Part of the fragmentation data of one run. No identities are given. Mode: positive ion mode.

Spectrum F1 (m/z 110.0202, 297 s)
dominant (60-100%):
87.0059
major (25-60%):
77.0019, 78.0003, 89.0224, 90.9492, 96.0104, 98.0146, 99.0108, 99.9477, 108.0095

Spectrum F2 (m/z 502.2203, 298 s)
dominant (60-100%):
308.0902
major (25-60%):
179.0507
minor (5-25%):
76.0223, 147.1189, 161.1353, 162.0256, 233.0638, 282.9523, 305.1966, 307.3507, 313.0418, 317.9788, 397.0274, 482.1794, 484.2167, 485.2182, 498.1120, 502.2266

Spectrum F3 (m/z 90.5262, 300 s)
dominant (60-100%):
77.9987, 87.0038
minor (5-25%):
78.1024, 88.0216, 88.0548

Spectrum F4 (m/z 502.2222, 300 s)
dominant (60-100%):
308.0918
major (25-60%):
179.0531
minor (5-25%):
109.0658, 109.0996, 127.0902, 136.0679, 150.1357, 162.0211, 178.9799, 269.1460, 270.1488, 309.0810, 355.1830, 357.0076, 376.9803, 484.2061, 485.2098, 502.2166

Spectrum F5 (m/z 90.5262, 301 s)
dominant (60-100%):
87.0052
minor (5-25%):
78.0013, 79.0177

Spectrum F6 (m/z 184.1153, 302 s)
dominant (60-100%):
161.0984, 184.1156
major (25-60%):
115.0566, 141.9584, 143.0907
minor (5-25%):
77.0053, 84.9612, 125.1016, 128.9866, 129.0663, 134.0792, 140.0016, 144.0965, 145.1046, 160.9950, 162.1010, 163.1194, 179.0384

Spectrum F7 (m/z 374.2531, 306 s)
dominant (60-100%):
374.2526
minor (5-25%):
85.0351, 135.1281, 153.1218, 171.1415, 213.0748, 213.1470, 270.9244, 297.1675, 317.7845, 331.1143
trace (0-5%):
132.0112, 136.1211, 173.0237, 176.9134, 237.0268, 301.1102, 337.1669

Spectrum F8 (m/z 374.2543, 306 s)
dominant (60-100%):
374.2542
minor (5-25%):
135.1161, 153.1254, 162.9512, 195.0050, 231.0610, 245.0478, 297.1686
trace (0-5%):
85.0249, 127.1086, 133.0585, 164.0475, 219.0123, 278.0899, 290.1102, 313.2109, 354.1847, 368.1761

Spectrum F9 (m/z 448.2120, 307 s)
dominant (60-100%):
301.1545, 448.2100
minor (5-25%):
97.1024, 136.9746, 162.0205, 163.0249, 168.9185, 183.0327, 198.1275, 216.1390, 258.1129, 302.1601, 305.1744, 318.1759, 319.1660, 355.1633, 378.0790, 446.3618

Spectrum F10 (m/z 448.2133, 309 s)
dominant (60-100%):
448.2132
major (25-60%):
301.1622
minor (5-25%):
81.0715, 130.0512, 136.0657, 162.0267, 163.0235, 169.1366, 170.0242, 198.1324, 216.1450, 263.0985, 302.1589, 323.1604, 333.9720, 350.9925, 373.1785, 446.3586

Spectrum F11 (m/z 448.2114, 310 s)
dominant (60-100%):
301.1570, 448.2095
major (25-60%):
319.1724
minor (5-25%):
76.0213, 118.0909, 155.0926, 162.0259, 199.1256, 258.0856, 302.1593, 310.0922, 373.1792, 378.4551, 406.0935, 430.1838, 438.0260, 438.4174, 446.3729

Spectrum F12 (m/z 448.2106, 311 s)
dominant (60-100%):
448.2130
major (25-60%):
301.1602
minor (5-25%):
116.0163, 123.1173, 162.0246, 172.1197, 179.0492, 198.1292, 216.1434, 258.1113, 302.1585, 303.1529, 314.9602, 319.1726, 320.1754, 327.1622, 341.3887, 373.1729

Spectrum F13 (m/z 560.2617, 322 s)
dominant (60-100%):
560.2612
minor (5-25%):
524.2355, 540.2316, 557.2474, 558.2476
trace (0-5%):
130.0547, 145.0977, 173.1293, 367.0811, 369.0705, 370.6925, 379.1240, 480.1519, 498.8941, 501.0807, 534.6539, 556.2573, 558.5922

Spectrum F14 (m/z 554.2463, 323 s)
dominant (60-100%):
554.2455
minor (5-25%):
518.2220, 536.2313, 537.2402
trace (0-5%):
204.9706, 393.2351, 404.4891, 444.1503, 475.1931, 488.2071, 500.2191, 501.2286, 506.2190, 519.2324, 524.2438, 534.2125, 538.2403, 551.2944

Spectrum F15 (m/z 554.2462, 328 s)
dominant (60-100%):
554.2470
minor (5-25%):
500.2158, 518.2299, 536.2375, 537.2398
trace (0-5%):
223.9946, 257.1720, 355.2491, 417.2327, 462.2661, 480.2755, 488.2105, 501.2143, 503.2028, 519.1932, 519.2299, 521.2227, 538.2147

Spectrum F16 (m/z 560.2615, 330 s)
dominant (60-100%):
560.2629
minor (5-25%):
325.1249, 558.2484
trace (0-5%):
128.9844, 151.0862, 283.1961, 284.9819, 293.0035, 375.3103, 377.9080, 461.3326, 465.1206, 466.5255, 472.1973, 521.1366, 537.2261, 553.3043, 558.3374

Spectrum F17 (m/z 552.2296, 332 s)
dominant (60-100%):
552.2300
minor (5-25%):
143.0546, 148.0025, 331.0526, 371.1799, 439.9300, 478.2603, 479.2348, 479.2646, 496.2700, 500.2400, 515.2830, 516.2078, 518.2223, 526.9854, 532.2946, 534.2255, 536.2542

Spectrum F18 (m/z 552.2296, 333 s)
dominant (60-100%):
552.2309
major (25-60%):
501.2455, 526.9911, 534.2238
minor (5-25%):
86.0949, 148.0066, 152.9804, 167.1209, 372.1337, 391.7248, 428.0111, 478.2558, 492.2587, 499.5094, 518.2384, 536.2680, 536.9865, 549.2876

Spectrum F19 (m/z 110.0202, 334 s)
dominant (60-100%):
87.0035, 96.0095, 99.0132
major (25-60%):
77.9860, 77.9982, 88.0253, 97.0005
minor (5-25%):
88.0050, 99.9382

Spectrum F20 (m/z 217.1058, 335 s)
dominant (60-100%):
217.1053
minor (5-25%):
105.0611, 131.0032, 132.9696, 134.9559, 140.0078, 143.0885, 155.9760, 158.9907, 167.1141, 168.0965, 170.1525, 174.9816, 190.0382, 194.9829, 196.1425, 198.9061, 201.1222

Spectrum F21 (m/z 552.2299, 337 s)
dominant (60-100%):
552.2307
minor (5-25%):
115.9612, 531.4966, 534.2285
trace (0-5%):
99.9857, 201.9977, 264.0288, 410.0262, 447.9853, 470.2079, 476.2157, 488.2013, 501.2249, 516.2145, 526.9990, 532.2905, 535.2051, 536.2294

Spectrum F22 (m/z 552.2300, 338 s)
dominant (60-100%):
552.2319
minor (5-25%):
179.0475, 534.2258
trace (0-5%):
133.9760, 420.3551, 427.2567, 438.1456, 441.6553, 490.2442, 510.8834, 516.2020, 518.2458, 524.2400, 525.2224, 528.4902, 531.5082, 545.6118, 549.2449

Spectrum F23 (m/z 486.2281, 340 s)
dominant (60-100%):
486.2290
major (25-60%):
339.1742
minor (5-25%):
85.0095, 99.0154, 99.9861, 131.0343, 147.0690, 177.0489, 179.0474, 211.1130, 254.1604, 340.1810, 357.1789, 358.2019, 380.0124, 401.9802, 465.2927, 480.8547

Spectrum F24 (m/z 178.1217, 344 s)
dominant (60-100%):
178.1249
minor (5-25%):
91.0586, 98.9752, 119.0485, 120.0527, 131.0009, 145.9757, 146.9798, 155.0329, 155.9774, 158.9892, 165.9698

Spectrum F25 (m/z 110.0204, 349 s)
dominant (60-100%):
87.0021
major (25-60%):
78.0013, 92.8916, 96.0082, 99.0112
minor (5-25%):
85.0857, 98.9266

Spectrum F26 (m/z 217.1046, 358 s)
dominant (60-100%):
217.1071
major (25-60%):
177.0111
minor (5-25%):
83.0847, 95.0146, 115.9617, 118.0667, 128.9781, 133.9289, 164.0794, 172.9606, 174.0922, 174.9688, 189.1158, 190.1216, 192.9903, 194.9975, 201.0160, 202.1218

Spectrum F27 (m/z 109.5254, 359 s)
dominant (60-100%):
87.0045, 95.0121, 96.0080
major (25-60%):
86.0098

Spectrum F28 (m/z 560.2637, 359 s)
dominant (60-100%):
560.2642
minor (5-25%):
226.0231, 481.8135, 516.0013, 540.2751, 558.2419
trace (0-5%):
273.1830, 285.1168, 313.0798, 344.0028, 355.2144, 380.0819, 382.1488, 422.1406, 431.9420, 484.9238, 554.2549, 557.2350

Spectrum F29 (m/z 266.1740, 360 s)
dominant (60-100%):
266.1762
minor (5-25%):
130.0358, 135.0060, 150.9603, 164.9599, 196.0591, 205.1177, 207.0347, 207.1356, 210.8909, 221.0840, 235.0606, 240.1037, 244.9960, 251.1015, 258.1243

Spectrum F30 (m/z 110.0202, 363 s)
dominant (60-100%):
96.0095
major (25-60%):
77.9988, 89.0116, 100.0316
minor (5-25%):
78.0133

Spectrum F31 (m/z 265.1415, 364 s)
dominant (60-100%):
265.1427
minor (5-25%):
96.9950, 109.0629, 140.0000, 176.9878, 184.0802, 191.0023, 197.0235, 197.9606, 199.1139, 200.9738, 202.0943, 209.0840, 223.9766, 229.0403, 232.0734, 244.0309, 251.0327

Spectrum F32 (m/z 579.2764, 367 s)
dominant (60-100%):
556.2604
major (25-60%):
520.2369, 538.2557, 557.2668
minor (5-25%):
204.9732, 502.2344, 503.2354, 504.2305, 521.2431, 558.2650
trace (0-5%):
118.9935, 233.0831, 292.1702, 529.7627, 540.2570, 554.2556, 560.2545, 579.2692

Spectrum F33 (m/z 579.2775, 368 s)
dominant (60-100%):
520.2355, 556.2592
major (25-60%):
502.2343, 538.2579
minor (5-25%):
174.9484, 216.9062, 221.9786, 355.2617, 432.0124, 478.1341, 482.7189, 503.4852, 521.2410, 522.2642, 531.0725, 535.1761, 546.9219, 557.2609

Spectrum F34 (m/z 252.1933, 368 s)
dominant (60-100%):
252.1931
minor (5-25%):
109.0628, 149.1354, 161.0951, 166.1223, 169.0140, 173.9552, 179.1407, 185.9141, 198.9905, 209.9242, 213.0315, 213.0785, 229.0027, 233.1311, 233.1502

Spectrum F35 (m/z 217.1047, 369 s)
dominant (60-100%):
217.1041
minor (5-25%):
107.0500, 131.0042, 134.8870, 144.0222, 146.9973, 155.9768, 156.0669, 156.9780, 157.9958, 162.0203, 165.0120, 191.0265, 194.9359, 205.0582

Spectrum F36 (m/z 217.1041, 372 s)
dominant (60-100%):
217.1039
minor (5-25%):
90.0906, 116.9739, 130.0842, 132.9663, 134.9943, 140.0041, 148.9712, 150.9579, 151.9395, 157.9746, 172.9781, 173.9839, 174.0009, 175.0152, 188.0249, 195.0166, 203.0662

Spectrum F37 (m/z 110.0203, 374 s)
dominant (60-100%):
87.0036
minor (5-25%):
77.0015, 77.9636, 79.0163, 86.9459, 88.9103, 90.0034, 98.0140, 99.9441, 107.0313

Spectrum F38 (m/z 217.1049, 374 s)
dominant (60-100%):
217.1047
minor (5-25%):
95.0884, 98.9758, 126.9802, 133.9254, 134.9621, 134.9987, 164.0883, 173.9612, 174.9792, 180.0868, 185.0261, 192.9881, 194.9781, 195.0175, 208.0412, 211.0293, 213.0756

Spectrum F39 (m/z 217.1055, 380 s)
dominant (60-100%):
217.1041
minor (5-25%):
97.1001, 133.9212, 158.0115, 158.1427, 174.9600, 174.9914, 176.9719, 177.0048, 189.0859, 189.1161, 190.0207, 195.0135, 198.0496, 200.0862, 203.0854, 206.0825, 207.0804

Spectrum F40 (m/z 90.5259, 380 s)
dominant (60-100%):
87.0049
minor (5-25%):
77.9985, 79.0181, 82.9977

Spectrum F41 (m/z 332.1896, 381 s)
dominant (60-100%):
332.1882
minor (5-25%):
83.0224, 132.0129, 154.1236, 165.0036, 165.1239, 176.1053, 179.0381, 189.0753, 191.0046, 230.0737, 237.0243, 243.1383, 265.0056, 273.1402, 274.1569, 287.9449, 300.0750

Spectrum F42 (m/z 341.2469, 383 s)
dominant (60-100%):
341.2493
minor (5-25%):
105.1316, 107.0829, 124.1214, 140.1451, 153.0886, 154.9686, 171.1168, 184.0763, 226.0636, 247.1631, 261.0054, 270.2294, 279.1703, 281.2192, 298.9364, 318.6698, 323.2544

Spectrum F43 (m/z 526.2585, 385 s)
dominant (60-100%):
379.2048, 526.2608
minor (5-25%):
76.0202, 85.0075, 101.0455, 107.0856, 128.0609, 144.0104, 175.1478, 179.0523, 180.0446, 294.1880, 375.8236, 397.2040, 401.1917, 433.2217, 504.4836, 524.3281

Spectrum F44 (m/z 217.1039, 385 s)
dominant (60-100%):
217.1042
minor (5-25%):
76.0757, 131.9608, 132.9536, 133.9284, 134.9631, 156.9830, 157.0110, 173.9213, 174.9910, 175.0797, 177.0198, 191.9913, 193.0226, 205.0970, 209.9838, 211.0457, 212.0473

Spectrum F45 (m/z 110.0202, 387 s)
dominant (60-100%):
87.0041
major (25-60%):
77.9997, 86.0051, 88.0049, 88.0232, 98.0101, 99.0103, 103.9611
minor (5-25%):
83.9973, 97.0076, 100.0159

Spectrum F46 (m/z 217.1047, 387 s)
dominant (60-100%):
217.1022
minor (5-25%):
98.9797, 117.0267, 142.9548, 152.9721, 155.9699, 156.0024, 174.9924, 177.0066, 184.0502, 186.0213, 186.0541, 198.2059, 201.0438, 204.0742, 211.9895
trace (0-5%):
173.9808, 199.1668

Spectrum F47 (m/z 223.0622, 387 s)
dominant (60-100%):
207.0318, 223.0647
major (25-60%):
112.9896, 119.0473, 128.9875, 141.9644, 165.0574, 180.0655, 183.0738, 191.0006, 192.9964, 209.0148
minor (5-25%):
139.9388, 140.9626, 155.9784, 200.0365, 208.0346, 219.0295

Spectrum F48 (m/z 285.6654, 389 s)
dominant (60-100%):
224.1253, 233.1324, 263.1505
major (25-60%):
215.1179, 242.1333, 251.1412, 272.1557
minor (5-25%):
81.0712, 138.0760, 176.0768, 185.0889, 191.0991, 206.1162, 236.1357, 245.1387, 251.0899, 274.1608, 280.1272

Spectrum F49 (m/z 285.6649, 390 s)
dominant (60-100%):
215.1197, 224.1271, 233.1296, 242.1328, 254.1445, 263.1535, 272.1557
major (25-60%):
251.1421, 260.1518
minor (5-25%):
113.0637, 128.9671, 129.0739, 161.1358, 185.0479, 211.1444, 252.1133, 276.3165, 284.1281

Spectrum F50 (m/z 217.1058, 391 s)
dominant (60-100%):
217.1052
minor (5-25%):
98.9758, 116.9824, 123.1155, 130.1012, 132.0921, 134.9888, 143.9526, 152.9493, 152.9742, 155.9714, 158.0116, 159.0912, 171.9611, 177.0218, 183.1037, 198.0886, 209.0994

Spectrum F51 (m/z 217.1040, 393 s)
dominant (60-100%):
217.1077
minor (5-25%):
131.0194, 133.1020, 143.0893, 155.9732, 157.9828, 158.0161, 170.9899, 174.9870, 176.0328, 182.1043, 187.1183, 190.1054, 191.0227, 199.1709, 204.0520, 205.0760, 212.9906

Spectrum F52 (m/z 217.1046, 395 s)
dominant (60-100%):
217.1043
minor (5-25%):
91.0539, 128.9838, 130.9959, 132.9599, 134.9285, 134.9645, 153.9257, 175.0276, 175.9904, 176.9750, 194.0024, 194.0447
trace (0-5%):
98.9749, 117.0412

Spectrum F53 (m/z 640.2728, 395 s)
dominant (60-100%):
640.2698
major (25-60%):
109.1023, 339.0579, 538.2481
minor (5-25%):
121.0895, 146.0777, 147.1216, 155.1028, 161.0974, 199.0845, 210.0140, 212.0073, 301.2177, 302.2220, 431.3260, 502.2368, 555.0665, 604.9863

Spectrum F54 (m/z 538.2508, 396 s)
dominant (60-100%):
538.2508
major (25-60%):
502.2260
minor (5-25%):
520.2434, 521.2433
trace (0-5%):
132.1030, 136.0635, 246.0137, 264.0216, 281.0030, 354.2785, 413.2485, 451.9875, 490.7167, 503.2319, 504.2159, 504.2750, 505.2265, 522.2794

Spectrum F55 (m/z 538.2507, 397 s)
dominant (60-100%):
538.2502
minor (5-25%):
451.4973, 502.2326, 503.2265, 520.2444, 521.2526
trace (0-5%):
148.0101, 311.1357, 389.1080, 442.5001, 448.1753, 484.2223, 498.4840, 498.9897, 504.2309, 509.9965, 522.2341, 523.2857

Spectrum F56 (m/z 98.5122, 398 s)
dominant (60-100%):
86.9993

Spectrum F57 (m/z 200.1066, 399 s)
dominant (60-100%):
200.1073
major (25-60%):
98.9768
minor (5-25%):
102.0822, 109.0998, 116.0009, 116.9835, 125.0094, 139.8910, 140.0646, 143.0518, 158.9936, 159.0306, 172.9588, 173.0259, 181.9856, 182.0381, 186.0228, 195.0261

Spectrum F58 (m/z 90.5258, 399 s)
dominant (60-100%):
87.0050
major (25-60%):
79.0198
minor (5-25%):
77.9964, 85.9998

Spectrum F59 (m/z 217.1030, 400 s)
dominant (60-100%):
217.1048
minor (5-25%):
126.9672, 133.9696, 146.9979, 154.9754, 170.9516, 176.9665, 193.0415, 195.0130, 195.0497, 206.9939

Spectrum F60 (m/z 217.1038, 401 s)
dominant (60-100%):
217.1065
minor (5-25%):
80.9468, 98.9748, 135.0044, 157.9719, 158.0130, 175.0021, 176.0949, 176.9475, 177.9817, 191.0153, 191.9944, 192.9968, 193.0233, 195.0109, 209.0277

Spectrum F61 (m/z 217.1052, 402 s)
dominant (60-100%):
217.1035
minor (5-25%):
84.9620, 85.1033, 125.0840, 129.0677, 134.8895, 134.9436, 139.0650, 140.9926, 153.0159, 155.9687, 167.0300, 174.9765, 176.9730, 177.0121, 178.0134, 198.1495, 206.0717

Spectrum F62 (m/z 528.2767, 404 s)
dominant (60-100%):
528.2711
major (25-60%):
162.0256, 381.2198
minor (5-25%):
107.0885, 130.0519, 179.0518, 189.0376, 203.1836, 283.0223, 298.2076, 320.0532, 381.1259, 382.2260, 383.2160, 399.2267, 447.1219, 453.2452, 463.2355

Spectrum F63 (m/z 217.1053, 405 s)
dominant (60-100%):
217.1056
minor (5-25%):
77.0387, 98.9829, 133.9272, 140.0030, 154.0649, 158.1286, 174.9496, 174.9781, 176.0226, 177.0124, 184.0931, 185.1074, 189.9859, 193.0203, 195.0983, 203.9109, 204.0979

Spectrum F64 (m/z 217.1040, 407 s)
dominant (60-100%):
217.1075
minor (5-25%):
115.0491, 128.9819, 131.0842, 133.9315, 134.9671, 138.9998, 169.0468, 174.9516, 186.0802, 194.1094, 199.1074, 205.0241

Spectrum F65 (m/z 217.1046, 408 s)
dominant (60-100%):
217.1057
minor (5-25%):
82.9435, 87.0427, 135.0011, 135.9699, 140.9952, 148.0016, 151.9161, 159.0120, 165.0088, 174.9621, 175.0886, 175.9482, 176.0359, 177.0176, 194.9788, 207.9894, 213.0978

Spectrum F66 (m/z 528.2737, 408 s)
dominant (60-100%):
528.2714
minor (5-25%):
141.1062, 144.0127, 162.0230, 179.0442, 187.0600, 189.0320, 217.0691, 242.0315, 274.2834, 381.2183, 399.2294, 408.8919, 435.2419, 478.1851, 481.9602, 486.2922, 504.1396

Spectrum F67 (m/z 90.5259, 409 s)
dominant (60-100%):
87.0042
major (25-60%):
77.9982, 78.9998
minor (5-25%):
82.9978, 88.0031, 88.0257

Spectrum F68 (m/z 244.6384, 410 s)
dominant (60-100%):
224.1261, 233.1290, 242.1369
minor (5-25%):
151.1116, 158.9995, 162.1332, 168.0402, 171.9775, 172.1301, 183.0163, 197.1105, 199.1519, 203.0647, 215.1224, 224.2657, 225.1230, 234.1350, 235.1279

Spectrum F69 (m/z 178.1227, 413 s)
dominant (60-100%):
178.1251
major (25-60%):
119.0497
minor (5-25%):
95.0481, 105.0415, 120.0504, 128.9902, 131.0074, 136.9341, 149.0564, 154.0307, 157.0694, 159.9624
trace (0-5%):
161.1148

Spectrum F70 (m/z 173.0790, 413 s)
dominant (60-100%):
173.0773
minor (5-25%):
88.0130, 122.0203, 129.0582, 130.9837, 132.0013, 132.9844, 133.9281, 148.9387, 149.9424, 154.9655, 154.9833

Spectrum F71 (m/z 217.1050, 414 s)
dominant (60-100%):
217.1017
minor (5-25%):
134.9651, 134.9947, 139.9972, 151.9752, 165.0075, 176.0261, 176.9855, 181.0581, 187.0998, 188.0184, 192.9878, 193.0216, 194.9801, 206.0653, 215.0730
trace (0-5%):
133.9176, 181.1201

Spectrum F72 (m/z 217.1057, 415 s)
dominant (60-100%):
217.1051
minor (5-25%):
130.9995, 136.9274, 148.0451, 153.9410, 158.9938, 163.0759, 167.0395, 174.9815, 177.0172, 195.0877, 198.1447
trace (0-5%):
128.9882, 133.9211

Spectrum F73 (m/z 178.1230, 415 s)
dominant (60-100%):
178.1238
minor (5-25%):
91.0569, 131.0004, 134.0168, 135.9283, 135.9689, 143.0177, 145.0747, 151.0815, 158.0662
trace (0-5%):
136.9254

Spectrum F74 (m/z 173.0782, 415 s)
dominant (60-100%):
173.0806
minor (5-25%):
99.9970, 110.0648, 121.0095, 125.9594, 128.9844, 130.9604, 131.9322, 132.9078, 132.9549, 135.1018, 141.0684, 150.0196, 151.0155, 157.1045, 158.9360

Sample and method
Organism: Mus musculus
Acquired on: maXis
Sample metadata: health: autism spectrum disorder model
Study: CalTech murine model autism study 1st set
